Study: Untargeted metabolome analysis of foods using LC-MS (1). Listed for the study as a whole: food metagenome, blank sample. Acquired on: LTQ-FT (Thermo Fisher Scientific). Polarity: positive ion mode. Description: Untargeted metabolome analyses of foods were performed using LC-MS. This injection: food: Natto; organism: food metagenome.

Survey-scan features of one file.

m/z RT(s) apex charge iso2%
613.357 2643 2.6e5 2 -
881.135 2643 2.2e5 1 -
565.156 2644 3.0e5 - -
564.283 2646 3.8e5 1 -
706.887 2646 2.8e5 2 -
546.330 2646 2.6e5 1 -
935.430 2647 3.0e5 1 -
613.835 2647 2.8e5 - -
640.784 2648 4.3e5 2 -
643.403 2648 2.0e5 - -
579.303 2650 2.3e5 - -
451.753 2650 2.0e5 2 -
902.502 2652 5.5e5 - -
789.196 2654 2.2e5 - -
459.318 2657 5.9e5 1 -
824.363 2657 4.4e5 1 -
634.335 2657 3.3e5 3 -
690.539 2657 3.1e5 - -
613.815 2657 2.8e5 - -
903.505 2657 2.8e5 1 -
789.180 2657 2.4e5 - -
672.834 2658 3.2e5 2 -
613.825 2658 3.1e5 - -
933.462 2658 1.9e5 1 -
939.486 2658 1.9e5 2 -
844.467 2660 3.2e5 1 -
789.209 2660 2.4e5 - -
449.276 2661 3.2e5 1 -
928.910 2661 2.0e5 - -
824.498 2661 2.0e5 1 -
544.278 2662 4.6e5 1 -
927.908 2662 3.3e5 2 -
690.561 2662 3.3e5 - -
755.472 2662 2.0e5 - -
487.313 2664 4.1e5 1 -
624.308 2664 2.7e5 - -
735.503 2665 6.3e5 1 -
717.368 2668 5.8e5 1 -
488.288 2668 4.2e5 1 -
688.384 2668 3.6e5 2 -
613.833 2668 3.3e5 - -
644.305 2668 2.4e5 - -
800.588 2668 2.2e5 1 -
611.284 2668 2.0e5 1 -
443.323 2669 7.1e5 1 -
572.287 2669 2.1e5 2 -
1175.542 2669 1.9e5 1 -
576.304 2671 3.3e5 1 -
696.431 2671 3.0e5 2 -
1123.558 2671 2.4e5 1 19
693.347 2671 2.0e5 - -
803.468 2672 3.5e5 1 -
505.303 2672 2.9e5 1 -
473.298 2672 2.7e5 1 -
521.298 2673 7.1e5 1 -
613.858 2673 2.4e5 - -
695.363 2675 2.6e5 1 -
349.212 2676 6.5e5 1 -
861.475 2676 3.6e5 1 -
543.209 2676 3.2e5 - -
690.581 2676 3.0e5 - -
789.233 2676 2.2e5 - -
801.417 2676 1.9e5 1 -
667.299 2677 3.5e5 1 -
512.785 2677 3.3e5 2 -
613.850 2677 2.9e5 - -
575.299 2679 3.8e5 3 -
945.506 2679 3.8e5 2 -
833.889 2679 3.5e5 2 -
546.330 2679 3.4e5 1 -
636.398 2679 2.6e5 1 -
789.211 2680 2.0e5 - -
543.210 2683 6.8e5 1 -
937.518 2683 4.1e5 1 14
613.823 2683 2.6e5 - -
557.617 2686 3.3e5 3 -
724.708 2686 2.1e5 3 -
429.308 2686 2.0e5 1 -
613.813 2686 2.0e5 - -
394.245 2686 1.9e5 2 -
629.388 2688 4.6e5 1 -
475.292 2688 3.6e5 1 -
723.387 2688 3.3e5 2 -
886.507 2689 6.2e5 1 11
758.432 2689 3.8e5 1 -
695.320 2689 2.1e5 - -
521.334 2690 4.0e5 1 -
1009.441 2690 1.9e5 - -
690.533 2692 2.4e5 - -
516.340 2692 2.3e5 - -
625.393 2693 2.5e5 1 -
683.821 2693 2.1e5 2 -
1004.551 2693 2.0e5 1 -
769.355 2695 5.6e5 2 -
388.223 2695 5.3e5 1 -
352.166 2695 3.2e5 1 -
831.464 2695 2.1e5 1 -
690.556 2696 2.7e5 - -
714.303 2696 2.0e5 2 -
538.361 2698 3.4e5 1 -
690.547 2700 2.8e5 - -
607.278 2702 5.9e5 1 -
613.814 2702 2.5e5 - -
936.414 2703 5.2e5 1 13
669.362 2703 3.0e5 1 -
582.293 2703 2.9e5 1 -
668.310 2703 2.4e5 1 -
690.319 2706 4.1e5 2 -
613.841 2706 2.9e5 - -
690.569 2706 2.8e5 - -
443.323 2708 5.5e5 1 -
916.517 2708 5.0e5 1 -
570.351 2708 4.7e5 1 -
666.863 2708 3.3e5 2 -
847.780 2709 2.1e5 3 -
770.431 2711 2.9e5 1 -
873.496 2711 2.4e5 1 -
552.445 2711 2.0e5 - -
349.212 2713 3.8e5 1 -
670.452 2713 3.6e5 1 -
690.555 2713 2.8e5 - -
459.318 2713 2.4e5 - -
613.830 2714 2.9e5 - -
358.270 2714 2.5e5 - -
1236.647 2714 2.4e5 2 -
417.250 2714 1.9e5 1 -
765.341 2716 5.4e5 1 10
792.416 2716 4.9e5 1 -
568.992 2716 2.1e5 - -
456.768 2717 2.2e5 - -
726.478 2719 2.8e5 1 -
528.376 2719 2.6e5 1 -
765.369 2719 2.2e5 1 -
1091.531 2720 4.6e5 1 24
530.356 2720 2.6e5 1 -
503.119 2720 2.6e5 - -
826.102 2720 2.3e5 - -
813.474 2721 7.3e5 1 10
456.266 2721 4.9e5 - -
610.325 2721 3.7e5 1 -
406.180 2721 2.3e5 - -
558.351 2723 3.2e5 1 24
613.848 2723 3.0e5 - -
690.577 2723 3.0e5 - -
789.227 2723 2.2e5 - -
993.036 2724 4.9e5 2 -
733.348 2724 3.0e5 2 -
690.566 2724 2.9e5 - -
613.838 2724 2.8e5 - -
789.214 2724 2.2e5 - -
429.308 2727 5.4e5 1 -
749.519 2727 3.7e5 1 -
718.705 2727 2.6e5 3 -
442.234 2730 4.2e5 1 -
851.983 2730 3.8e5 2 -
776.458 2730 3.6e5 1 -
715.535 2732 7.1e5 1 -
649.393 2732 6.8e5 1 -
570.351 2732 2.9e5 - -
951.556 2732 2.8e5 1 -
449.276 2732 2.6e5 1 -
828.486 2732 2.2e5 1 -
597.146 2733 4.2e5 1 -
909.642 2735 4.8e5 1 14
706.274 2735 4.0e5 - -
613.829 2735 2.3e5 - -
690.553 2735 2.3e5 - -
789.198 2735 2.0e5 - -
1021.548 2735 1.9e5 2 -
592.335 2736 3.5e5 1 -
449.222 2738 3.1e5 1 -
702.405 2738 1.9e5 1 -
913.518 2740 5.7e5 1 14
696.304 2740 4.2e5 1 -
541.303 2743 6.2e5 1 -
667.299 2743 4.4e5 1 -
449.222 2743 3.0e5 1 -
564.286 2744 3.4e5 1 -
428.182 2744 2.3e5 1 -
1107.565 2746 4.6e5 1 23
1270.118 2746 4.2e5 1 -
497.240 2746 2.3e5 1 -
388.223 2746 1.9e5 - -
975.520 2748 4.1e5 1 18
520.314 2750 2.1e5 - -
412.223 2751 2.6e5 1 -
703.363 2751 2.4e5 2 -
703.863 2751 2.1e5 - -
776.348 2752 5.7e5 1 8
668.436 2752 2.3e5 1 -
493.266 2754 4.2e5 1 -
555.282 2754 3.7e5 1 -
391.177 2755 6.5e5 1 -
414.297 2757 3.2e5 - -
586.382 2758 4.1e5 1 -
613.858 2758 1.9e5 - -
1029.256 2760 5.7e5 1 18
506.298 2760 4.7e5 1 -
613.828 2760 2.4e5 - -
999.244 2761 3.8e5 1 -
